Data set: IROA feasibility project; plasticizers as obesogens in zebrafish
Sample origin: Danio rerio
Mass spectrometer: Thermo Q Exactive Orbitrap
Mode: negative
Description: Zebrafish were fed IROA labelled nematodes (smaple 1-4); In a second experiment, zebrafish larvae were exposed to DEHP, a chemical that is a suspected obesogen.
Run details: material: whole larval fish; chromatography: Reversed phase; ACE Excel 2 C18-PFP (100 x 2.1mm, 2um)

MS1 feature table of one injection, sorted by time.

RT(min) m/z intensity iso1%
0.63 582.881 5.2e4 -
0.63 326.904 4.9e4 -
0.63 138.965 4.4e4 -
0.63 596.837 3.8e4 -
0.63 392.876 3.7e4 -
0.63 516.880 3.2e4 -
0.63 580.864 3.0e4 -
0.63 324.888 2.7e4 -
0.63 304.904 2.6e4 -
0.63 335.045 2.5e4 -
0.63 236.916 2.5e4 -
0.63 254.926 2.3e4 -
0.63 230.975 2.1e4 -
0.64 648.877 1.4e5 -
0.64 358.921 1.3e5 -
0.64 382.921 1.3e5 -
0.64 116.934 1.3e5 -
0.64 462.879 1.1e5 -
0.64 238.931 9.9e4 -
0.64 450.907 9.3e4 -
0.64 281.074 8.5e4 -
0.64 380.903 7.8e4 -
0.64 532.854 7.0e4 -
0.64 172.970 5.7e4 -
0.64 448.891 5.2e4 -
0.64 356.907 4.3e4 -
0.64 378.890 4.1e4 -
0.64 666.848 4.1e4 -
0.64 170.944 4.0e4 -
0.64 752.791 3.5e4 -
0.64 586.880 2.9e4 -
0.64 490.867 2.8e4 -
0.64 292.951 2.8e4 -
0.64 322.894 2.8e4 -
0.64 590.826 2.5e4 -
0.64 612.811 2.5e4 -
0.64 336.941 2.3e4 -
0.64 588.894 1.3e5 -
0.64 398.894 1.2e5 -
0.64 534.867 8.6e4 10
0.64 602.855 7.6e4 -
0.64 464.865 7.5e4 -
0.64 184.970 5.6e4 -
0.64 155.991 5.4e4 -
0.64 670.844 5.3e4 -
0.64 462.850 5.2e4 -
0.64 518.896 5.1e4 -
0.64 656.881 5.0e4 -
0.64 140.980 4.9e4 -
0.64 328.890 4.5e4 -
0.64 442.893 4.4e4 -
0.64 600.837 4.2e4 -
0.64 458.867 4.0e4 -
0.64 211.981 3.7e4 -
0.64 724.872 3.2e4 -
0.64 130.931 3.1e4 -
0.64 684.799 3.0e4 -
0.64 260.903 2.7e4 -
0.64 526.857 2.7e4 -
0.64 410.864 2.6e4 -
0.64 530.833 2.3e4 -
0.64 466.881 1.3e5 -
0.64 672.856 1.3e5 -
0.64 396.875 1.0e5 -
0.64 740.848 7.9e4 -
0.64 754.803 4.7e4 -
0.64 808.837 3.9e4 -
0.64 365.034 3.9e4 -
0.64 764.804 3.4e4 -
0.64 768.761 3.3e4 -
0.64 478.821 3.2e4 -
0.64 836.757 2.8e4 -
0.64 254.905 2.8e4 -
0.64 516.984 2.7e4 -
0.64 546.808 2.5e4 -
0.65 756.823 1.5e5 15
0.65 374.896 1.0e5 -
0.65 550.845 1.0e5 13
0.65 618.827 8.8e4 -
0.65 394.863 7.3e4 -
0.65 824.812 7.3e4 -
0.65 686.819 6.9e4 -
0.65 548.827 5.4e4 -
0.65 940.708 4.6e4 -
0.65 616.816 4.4e4 -
0.65 730.814 3.5e4 -
0.65 976.755 3.4e4 -
0.65 838.758 3.3e4 -
0.65 506.840 3.2e4 -
0.65 522.814 2.6e4 -
0.65 708.809 2.4e4 -
0.65 680.822 1.3e5 -
0.65 840.779 1.2e5 29
0.65 634.804 7.4e4 -
0.65 702.789 7.2e4 -
0.65 924.743 7.0e4 -
0.65 654.794 6.2e4 -
0.65 908.768 5.7e4 -
0.65 480.839 5.7e4 -
0.65 770.778 5.5e4 -
